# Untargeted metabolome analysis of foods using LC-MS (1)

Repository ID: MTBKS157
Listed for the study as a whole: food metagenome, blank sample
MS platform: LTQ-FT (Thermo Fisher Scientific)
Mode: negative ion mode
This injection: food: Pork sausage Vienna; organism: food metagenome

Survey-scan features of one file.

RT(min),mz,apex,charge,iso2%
72.32,492.127,1.8e4,1,38
72.32,1211.509,6.1e3,1,31
72.32,635.160,5.5e3,1,21
72.36,629.262,4.7e3,1,-
72.45,597.261,1.2e4,1,7
72.49,313.239,3.8e3,1,-
72.68,391.285,2.1e4,1,-
72.68,437.291,1.8e4,1,-
72.68,311.223,6.3e3,1,-
72.72,641.261,2.9e3,1,-
72.81,252.075,1.5e4,-,-
72.89,643.364,1.0e4,1,-
72.97,611.251,2.8e4,1,-
72.97,413.910,4.5e3,-,-
72.97,341.109,3.5e3,-,-
72.97,752.199,3.2e3,-,-
73.01,376.944,2.4e4,1,81
73.01,706.231,1.5e4,1,59
73.01,603.074,1.1e4,-,-
73.01,632.009,9.2e3,-,-
73.01,593.045,6.7e3,-,-
73.01,626.018,5.7e3,-,-
73.01,789.196,5.0e3,-,-
73.01,721.364,4.7e3,-,-
73.01,448.262,3.5e3,-,-
73.01,411.912,3.3e3,-,-
73.04,394.601,4.7e3,-,-
73.04,424.958,4.5e3,-,-
73.08,1124.128,1.5e4,-,-
73.08,1122.375,1.3e4,-,-
73.08,1127.652,1.3e4,-,-
73.08,690.538,8.7e3,-,-
73.08,639.271,8.3e3,1,-
73.08,1348.941,8.3e3,-,-
73.08,450.507,6.6e3,-,-
73.08,1129.422,6.4e3,-,-
73.08,1058.223,5.3e3,-,-
73.08,842.120,4.5e3,-,-
73.08,449.944,4.2e3,-,-
73.08,644.077,3.7e3,-,-
73.12,1120.627,1.6e4,-,-
73.12,675.755,1.4e4,-,-
73.12,1125.887,1.1e4,-,-
73.12,297.077,8.7e3,-,-
73.12,613.826,7.8e3,-,-
73.12,482.104,7.6e3,-,-
73.12,1118.886,5.4e3,-,-
73.12,460.359,5.2e3,-,-
73.12,520.341,5.0e3,-,-
73.12,559.890,4.7e3,-,-
73.12,251.065,3.9e3,-,-
73.12,251.064,3.4e3,-,-
73.12,251.080,3.2e3,-,-
73.12,251.082,2.7e3,-,-
73.15,750.211,2.0e4,-,-
73.15,748.650,1.7e4,-,-
73.15,747.095,1.6e4,-,-
73.15,854.144,1.6e4,1,-
73.15,966.132,9.3e3,-,-
73.15,562.516,8.3e3,-,-
73.15,671.969,7.8e3,-,-
73.15,479.853,7.7e3,-,-
73.15,518.093,7.7e3,-,-
73.15,751.779,7.3e3,-,-
73.15,613.819,6.2e3,-,-
73.15,519.590,6.1e3,2,-
73.15,481.781,5.8e3,-,-
73.15,448.262,5.3e3,-,-
73.15,750.994,5.1e3,-,-
73.15,451.072,4.8e3,-,-
73.15,449.382,4.4e3,-,-
73.15,1351.477,4.1e3,-,-
73.15,558.586,4.0e3,-,-
73.15,516.729,4.0e3,-,-
73.15,448.542,3.7e3,-,-
73.15,293.175,3.6e3,-,-
73.15,752.564,3.6e3,-,-
73.15,185.596,3.1e3,-,-
73.19,503.150,3.4e4,1,-
73.19,964.837,2.6e4,-,-
73.19,962.256,2.4e4,-,-
73.19,967.431,2.2e4,-,-
73.19,614.744,2.0e4,-,-
73.19,612.651,1.9e4,-,-
73.19,959.690,1.8e4,-,-
73.19,562.076,1.7e4,-,-
73.19,517.721,1.7e4,-,-
73.19,560.326,1.7e4,-,-
73.19,677.027,1.7e4,-,-
73.19,561.200,1.7e4,-,-
73.19,519.215,1.6e4,1,-
73.19,839.173,1.2e4,-,-
73.19,481.137,1.2e4,-,-
73.19,610.572,1.2e4,-,-
73.19,563.838,1.2e4,-,-
73.19,613.696,1.1e4,-,-
73.19,615.797,9.8e3,-,-
73.19,1343.904,9.2e3,-,-
73.19,1354.019,8.9e3,-,-
73.19,559.454,8.4e3,-,-
